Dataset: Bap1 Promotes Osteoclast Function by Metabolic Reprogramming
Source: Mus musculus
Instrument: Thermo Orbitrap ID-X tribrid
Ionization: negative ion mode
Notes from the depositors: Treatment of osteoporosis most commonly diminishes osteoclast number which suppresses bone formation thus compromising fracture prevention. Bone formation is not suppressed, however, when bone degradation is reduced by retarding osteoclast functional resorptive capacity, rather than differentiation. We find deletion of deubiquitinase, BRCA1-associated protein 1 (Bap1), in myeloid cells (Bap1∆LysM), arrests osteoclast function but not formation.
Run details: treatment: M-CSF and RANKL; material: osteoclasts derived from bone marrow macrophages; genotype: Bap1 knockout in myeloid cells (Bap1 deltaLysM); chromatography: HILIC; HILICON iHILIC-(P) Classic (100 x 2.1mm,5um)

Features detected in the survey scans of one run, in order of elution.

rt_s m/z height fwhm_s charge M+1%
344 170.997 8.0e3 10 - -
344 141.021 6.7e3 26 - -
344 73.029 6.7e3 20 - -
344 297.244 3.7e3 10 - -
344 168.043 3.1e3 19 - -
344 104.025 2.9e3 27 - -
344 202.079 2.7e3 10 - -
345 130.051 2.1e4 14 - -
345 116.035 1.8e4 25 - -
345 135.045 6.0e3 58 - -
347 153.036 1.1e4 5 - -
347 172.958 5.9e3 17 - -
347 110.036 2.9e3 21 - -
349 631.180 2.7e4 7 - -
349 493.107 2.3e4 9 - -
349 99.020 1.9e4 28 - -
349 631.172 1.6e4 10 - -
349 74.991 5.7e3 20 - -
349 171.103 5.1e3 31 - -
349 144.066 4.2e3 15 - -
349 69.010 3.6e3 20 - -
349 171.139 3.5e3 10 - -
349 173.082 2.9e3 26 - -
349 242.177 2.1e3 17 - -
350 431.090 3.2e4 9 - -
350 328.058 2.9e4 10 - -
350 315.081 2.2e4 8 - -
350 153.532 1.6e4 8 - -
350 257.078 1.6e4 9 - -
350 288.066 1.5e4 7 - -
350 76.519 1.2e4 8 - -
350 97.041 1.0e4 19 - -
350 142.051 8.6e3 43 - -
350 146.058 6.6e3 8 - -
350 210.088 6.5e3 10 - -
350 271.061 6.5e3 7 - -
350 305.018 4.4e3 10 - -
350 136.077 2.7e3 21 - -
352 563.177 3.5e4 8 - -
352 306.090 3.2e4 8 - -
